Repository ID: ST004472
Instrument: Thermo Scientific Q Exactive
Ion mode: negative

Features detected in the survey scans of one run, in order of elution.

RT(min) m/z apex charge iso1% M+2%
1.03 99.926 2.4e5 - - -
1.17 241.001 1.0e5 - - -
1.18 143.915 1.0e5 - - -
1.20 187.861 1.4e5 - - -
1.25 276.931 1.2e5 - - -
1.26 134.865 5.1e5 - - -
1.26 132.868 4.8e5 - - -
1.26 136.863 1.4e5 - - -
1.33 132.868 8.9e5 - - -
1.33 329.152 1.3e5 - - -
1.52 95.952 5.8e5 - - -
1.54 186.103 6.6e5 1 12 -
1.54 356.171 1.7e5 - - -
1.54 122.976 1.3e5 - - -
1.54 308.002 1.1e5 - - -
1.54 210.931 2.0e5 - - -
1.54 80.917 1.3e5 - - -
1.54 278.000 1.1e5 - - -
1.55 144.045 5.1e5 1 9 -
1.55 208.934 4.8e5 - - -
1.55 235.953 3.4e5 - - -
1.55 112.955 3.1e5 - - -
1.55 221.104 1.4e5 - - -
1.55 78.919 1.2e5 - - -
1.56 300.968 1.9e5 - - -
1.56 336.898 1.3e5 1 24 13
1.56 154.947 1.1e5 - - -
1.59 111.020 1.8e5 1 5 -
1.59 143.071 1.2e5 1 9 -
1.59 157.087 1.0e5 - - -
1.60 115.040 4.9e5 1 6 -
1.60 116.072 3.2e5 1 6 -
1.60 71.013 1.5e5 - - -
1.61 130.087 6.8e5 - - -
1.61 129.056 2.5e5 1 5 -
1.62 146.024 1.5e5 - - -
1.72 294.179 1.2e5 - - -
1.92 666.059 1.1e5 1 42 15
1.93 273.127 3.8e5 2 34 -
1.93 500.102 1.4e5 1 25 -
1.93 498.930 1.3e5 - - -
1.95 259.111 2.2e5 2 22 -
1.98 321.044 3.3e5 1 18 5
1.98 288.122 2.4e5 2 33 -
1.98 300.939 1.5e5 - - -
1.98 305.049 4.9e5 1 17 5
1.98 465.304 4.1e5 1 31 -
1.98 217.976 3.9e5 - - -
1.98 489.277 3.6e5 1 31 -
1.98 295.129 1.8e5 - - -
1.98 220.968 1.3e5 - - -
1.98 421.226 1.0e5 - - -
1.99 308.137 2.4e5 2 35 -
2.02 281.124 3.5e5 2 26 -
2.02 289.130 2.7e5 2 33 -
2.02 353.200 1.5e5 1 18 -
2.02 435.957 1.4e5 - - -
2.02 279.163 1.1e5 - - -
2.02 309.174 2.6e5 1 17 -
2.02 295.111 2.2e5 2 31 -
2.02 315.127 1.5e5 2 35 -
2.03 239.997 1.8e5 - - -
2.03 215.997 1.1e5 - - -
2.05 281.059 2.4e5 2 32 -
2.05 417.210 1.5e5 - - -
2.06 486.285 2.8e5 - - -
2.06 316.134 2.1e5 2 38 -
2.06 301.130 1.9e5 - - -
2.06 481.299 1.7e5 - - -
2.06 309.127 1.5e5 2 40 -
2.06 267.109 1.1e5 - - -
2.07 250.145 3.0e5 - - -
2.08 485.282 8.7e5 - - -
2.09 296.119 3.9e5 2 34 -
2.09 483.169 3.7e5 1 26 -
2.09 308.119 2.6e5 2 38 -
2.09 249.149 1.8e5 - - -
2.09 303.127 1.3e5 2 36 -
2.09 230.997 1.3e5 - - -
2.09 323.168 1.1e5 1 20 -
2.09 315.136 2.8e5 - - -
2.10 283.110 2.0e5 1 17 -
2.10 300.637 5.1e5 2 33 -
2.10 547.282 1.8e5 1 34 -
2.10 324.132 1.1e5 - - -
2.10 497.294 1.1e5 1 29 -
2.11 321.174 2.3e5 - - -
2.11 535.283 1.9e5 1 30 -
2.11 653.301 1.7e5 - - -
2.13 291.614 6.4e5 2 30 -
2.13 841.501 3.4e5 1 53 18
2.13 317.212 1.0e5 1 26 -
2.14 293.630 8.4e5 2 35 -
2.14 285.614 4.2e5 2 34 -
2.14 839.486 3.8e5 1 51 -
2.14 817.501 1.3e5 1 41 -
2.14 315.196 1.0e5 1 21 -
2.14 223.134 3.1e5 1 14 -
2.15 297.243 1.4e5 1 23 -
2.15 105.920 1.1e5 - - -
2.15 268.997 2.0e5 - - -
2.17 280.612 2.9e5 2 37 -
2.17 257.176 1.7e5 1 23 -
2.17 495.278 1.4e5 - - -
2.17 269.212 1.3e5 1 20 -
2.17 373.180 1.2e5 1 31 -
2.17 278.606 6.9e5 2 27 -
2.17 432.221 5.5e5 1 26 -
2.17 303.109 2.5e5 2 29 -
2.17 290.083 1.1e5 2 32 -
2.18 116.907 1.1e5 - - -
2.19 118.904 1.1e5 - - -
2.19 255.088 2.6e5 2 29 -
2.20 209.118 1.3e5 - - -
2.20 249.078 2.7e5 2 27 -
2.20 451.273 1.1e5 1 24 -
2.21 307.627 1.3e5 2 31 -
2.21 239.129 1.8e5 1 18 -
2.21 483.151 1.4e5 1 25 -
2.21 343.249 1.2e5 - - -
2.23 241.072 4.6e5 2 29 -
2.23 234.064 1.1e5 2 27 -
2.24 207.012 2.0e5 1 13 -
2.25 513.288 1.1e5 - - -
2.25 269.131 1.0e5 - - -
2.26 450.301 1.2e5 1 37 -
2.28 313.239 1.2e5 - - -
2.29 308.635 1.9e5 - - -
2.29 430.332 4.1e5 1 29 -
2.29 296.613 2.0e5 - - -
2.29 271.228 1.8e5 1 20 -
2.29 428.317 1.4e5 1 35 -
2.29 137.024 1.4e5 - - -
2.29 301.627 1.1e5 - - -
2.30 416.317 2.8e5 1 34 -
2.30 440.316 1.7e5 1 28 -
2.30 515.304 6.4e5 1 33 -
2.30 402.301 3.3e5 1 31 -
2.30 414.303 1.0e5 1 33 -
2.31 82.954 5.4e5 - - -
2.31 426.301 3.0e5 1 40 -
2.31 96.960 1.7e5 - - -
2.31 300.619 1.7e5 - - -
2.31 277.145 1.6e5 - - -
2.31 394.332 2.4e5 - - -
2.31 353.343 1.6e5 - - -
2.31 232.024 1.3e5 - - -
2.32 126.905 7.9e5 - - -
2.32 181.087 1.3e5 - - -
2.32 85.029 1.1e5 - - -
2.32 360.200 4.5e5 - - -
2.32 382.332 2.8e5 - - -
2.32 339.216 2.2e5 - - -
2.32 169.087 1.9e5 - - -
2.32 255.212 1.8e5 - - -
2.32 367.358 1.6e5 - - -
2.33 100.004 2.3e5 - - -
2.33 359.296 1.7e5 - - -
2.33 150.056 1.3e5 - - -
2.34 119.017 7.1e5 - - -
2.34 363.327 6.9e5 1 31 -
2.34 392.317 4.5e5 1 27 -
2.34 325.217 3.6e5 1 33 -
2.34 423.220 3.0e5 1 26 -
2.34 312.133 1.5e5 - - -
2.34 486.285 1.3e5 - - -
2.34 473.164 1.3e5 - - -
2.34 283.243 8.8e5 1 24 -
2.34 96.960 5.6e5 - - -
2.34 339.326 3.3e5 1 23 -
2.34 351.326 2.1e5 - - -
2.34 364.212 1.6e5 - - -
2.34 348.141 1.5e5 - - -
2.34 255.992 1.3e5 - - -
2.34 229.196 1.1e5 - - -
2.35 333.279 5.8e5 - - -
2.35 368.316 5.0e5 1 23 -
2.35 345.244 2.7e5 - - -
2.35 338.314 2.3e5 - - -
2.35 378.301 1.1e5 - - -
2.35 273.185 8.2e5 - - -
2.35 657.487 7.1e5 1 44 -
2.35 269.139 5.5e5 - - -
2.35 295.103 3.5e5 - - -
2.35 358.283 2.4e5 - - -
2.35 263.130 2.1e5 - - -
2.35 660.507 1.8e5 1 65 -
2.35 354.301 1.7e5 - - -
2.35 168.066 1.7e5 - - -
2.35 337.167 1.6e5 - - -
2.35 355.167 1.4e5 - - -
2.35 529.283 1.2e5 - - -
2.35 92.025 1.1e5 - - -
2.35 78.724 1.0e5 - - -
2.36 335.295 2.7e5 - - -
2.36 328.423 2.0e5 - - -
2.36 323.295 1.4e5 - - -
2.36 240.016 1.3e5 - - -
2.36 348.159 1.2e5 - - -
2.36 337.310 8.8e5 - - -
2.36 325.311 2.2e5 - - -
2.36 465.267 1.6e5 - - -
2.36 285.595 1.6e5 - - -
2.36 637.282 1.5e5 - - -
2.36 334.282 1.5e5 - - -
2.36 535.310 1.0e5 - - -
2.37 294.601 8.1e5 - - -
2.37 629.457 4.9e5 1 55 -
2.37 399.220 4.6e5 - - -
2.37 659.503 3.7e5 - - -
2.37 335.152 3.4e5 - - -
2.37 288.609 3.0e5 - - -
2.37 225.113 2.5e5 - - -
2.37 441.267 2.2e5 - - -
2.37 274.189 1.8e5 - - -
2.37 616.539 1.5e5 - - -
2.37 317.212 1.3e5 - - -
2.37 691.329 1.3e5 - - -
2.37 259.243 1.2e5 - - -
2.37 363.209 7.8e5 - - -
2.37 263.013 3.4e5 - - -
2.37 201.022 1.8e5 - - -
2.37 341.205 1.7e5 - - -
2.37 509.293 1.4e5 - - -
2.37 421.272 1.4e5 - - -
2.37 459.344 1.4e5 - - -
2.38 635.503 5.0e5 1 51 -
2.38 95.952 3.7e5 - - -
2.38 299.259 2.3e5 - - -
2.38 171.012 2.3e5 - - -
2.38 365.224 2.3e5 - - -
2.38 73.249 1.9e5 - - -
2.38 166.062 1.6e5 - - -
2.38 199.007 1.5e5 - - -
2.38 539.410 1.5e5 - - -
2.38 425.236 1.4e5 - - -
2.38 296.606 4.2e5 2 49 -
2.38 304.403 3.3e5 - - -
2.38 457.153 3.2e5 - - -
2.38 317.249 3.0e5 - - -
2.38 116.928 2.6e5 - - -
2.38 93.034 2.3e5 - - -
2.38 122.975 2.1e5 - - -
2.38 124.991 2.0e5 - - -
2.38 135.045 1.7e5 - - -
2.38 421.298 1.7e5 - - -
2.38 603.440 1.3e5 - - -
2.39 613.519 8.3e5 1 47 -
2.39 589.520 5.5e5 1 54 -
2.39 480.278 5.3e5 1 33 -
2.39 203.002 4.7e5 - - -
2.39 229.958 3.9e5 - - -
2.39 591.535 3.4e5 - - -
2.39 365.207 2.4e5 - - -
2.39 199.097 2.3e5 - - -
2.39 593.550 1.8e5 - - -
2.39 468.120 1.5e5 - - -
2.39 320.169 8.6e5 1 36 -
2.39 156.963 6.7e5 - - -
2.39 327.959 6.2e5 - - -
2.39 250.019 5.2e5 - - -
2.39 182.046 4.6e5 - - -
2.39 306.242 4.0e5 - - -
2.39 96.960 4.0e5 - - -
2.39 217.017 3.5e5 - - -
2.39 289.217 2.8e5 - - -
2.40 153.981 8.7e5 - - -
2.40 255.366 7.7e5 - - -
2.40 339.209 6.3e5 - - -
2.40 377.236 4.1e5 - - -
2.40 115.920 3.3e5 - - -
2.40 259.969 2.8e5 - - -
2.40 185.027 2.7e5 - - -
2.40 191.180 2.5e5 - - -
2.40 248.581 2.2e5 - - -
2.40 138.056 1.9e5 - - -
2.40 417.267 1.1e5 - - -
2.40 246.007 7.6e5 - - -
2.40 224.997 2.9e5 - - -
2.40 275.045 2.7e5 - - -
2.40 230.013 2.6e5 - - -
2.40 233.012 2.3e5 - - -
2.40 266.150 2.0e5 - - -
2.40 273.098 2.0e5 - - -
2.41 581.457 5.1e5 - - -
2.41 341.270 4.7e5 - - -
2.41 393.241 3.9e5 - - -
2.41 569.542 3.9e5 - - -
2.41 511.272 2.9e5 - - -
2.41 309.170 2.7e5 - - -
2.41 381.058 2.6e5 - - -
2.41 615.533 2.6e5 - - -
2.41 457.331 1.0e5 - - -
2.41 328.664 3.2e5 - - -
2.41 243.991 2.2e5 - - -
2.42 284.419 5.9e5 - - -
2.42 339.253 4.9e5 - - -
2.42 236.173 4.3e5 - - -
2.42 287.105 3.5e5 - - -
2.42 234.158 2.9e5 - - -
2.42 626.269 2.4e5 - - -
2.42 399.089 2.2e5 - - -
2.42 446.327 1.4e5 - - -
2.42 489.324 1.1e5 - - -
2.42 303.067 7.2e5 - - -
2.42 375.220 6.2e5 - - -
2.42 293.248 4.0e5 - - -
2.42 289.617 3.9e5 - - -
2.42 582.460 2.8e5 - - -
2.42 129.055 2.8e5 - - -
2.42 553.519 2.6e5 - - -
2.42 510.129 1.9e5 - - -
2.42 280.623 1.5e5 - - -
2.42 549.487 1.2e5 - - -
2.43 562.492 8.6e5 - - -
2.43 281.100 7.4e5 - - -
2.43 348.178 5.6e5 2 43 -
2.43 283.156 5.0e5 - - -
2.43 254.623 4.9e5 2 41 -
2.43 275.201 4.6e5 - - -
2.43 557.456 3.7e5 1 24 -
2.43 451.150 2.9e5 - - -
2.43 578.245 2.8e5 - - -
2.43 154.014 2.8e5 - - -
2.43 533.457 2.4e5 - - -
2.43 247.170 2.2e5 - - -
2.43 442.296 1.5e5 - - -
2.43 256.104 4.2e5 - - -
2.43 189.165 2.2e5 - - -
2.43 327.045 2.1e5 - - -
2.43 301.051 2.0e5 - - -
2.43 525.487 1.9e5 - - -
2.44 258.241 3.0e5 - - -
2.44 280.383 2.5e5 - - -
2.44 249.185 2.2e5 - - -
2.44 487.342 1.7e5 - - -
2.44 283.106 8.1e5 - - -
2.44 163.040 2.4e5 - - -
2.44 393.267 2.0e5 - - -
2.44 239.201 1.5e5 - - -
2.45 280.138 8.6e5 1 27 -
2.45 251.201 4.3e5 - - -
2.45 281.404 3.4e5 - - -
2.45 284.116 3.2e5 - - -
2.45 171.102 2.4e5 - - -
2.45 265.217 2.1e5 - - -
2.45 271.228 2.1e5 - - -
2.45 485.326 1.9e5 - - -
2.45 133.991 1.7e5 - - -
2.45 272.168 1.4e5 - - -
2.45 341.671 3.7e5 - - -
2.45 357.149 3.0e5 - - -
2.45 220.146 2.0e5 - - -
2.45 509.456 1.7e5 - - -
2.45 149.024 1.4e5 - - -
2.45 235.953 1.2e5 - - -
2.46 294.619 3.3e5 2 33 -
2.46 237.185 2.0e5 - - -
2.46 187.134 1.6e5 - - -
2.46 327.425 1.5e5 - - -
2.46 207.139 1.5e5 - - -
2.46 201.149 1.2e5 - - -
2.46 125.035 1.2e5 - - -
2.46 475.378 1.1e5 - - -
2.46 239.165 1.0e5 - - -
2.46 325.238 1.5e5 - - -
2.46 224.173 1.5e5 - - -
2.46 249.150 1.2e5 - - -
2.46 156.066 1.2e5 - - -
2.46 124.991 1.1e5 - - -
2.46 452.153 1.1e5 - - -
2.47 356.171 6.4e5 1 19 -
2.47 236.105 6.4e5 1 21 -
2.47 319.227 3.9e5 - - -
2.47 127.076 3.5e5 - - -
2.47 149.133 2.9e5 - - -
2.47 251.012 2.5e5 - - -
2.47 225.186 2.2e5 - - -
2.47 483.441 1.5e5 - - -
2.47 321.171 1.0e5 - - -
2.47 341.169 7.0e5 - - -
2.47 258.153 4.6e5 - - -
2.47 291.124 3.5e5 - - -
2.47 258.991 1.8e5 - - -
2.48 221.154 5.6e5 1 19 -
2.48 298.942 1.6e5 - - -
2.48 313.238 1.6e5 - - -
2.48 263.014 1.5e5 - - -
2.48 321.243 1.2e5 - - -
2.48 352.158 1.1e5 - - -
2.48 243.197 1.1e5 - - -
2.48 670.296 1.0e5 - - -
2.48 223.170 7.7e5 - - -
2.48 213.186 7.3e5 1 17 -
2.48 300.205 2.2e5 - - -
2.48 345.243 2.0e5 - - -
2.48 552.299 1.1e5 - - -
2.48 367.165 1.0e5 - - -
2.49 299.076 1.3e5 - - -
2.49 193.123 8.6e5 1 16 -
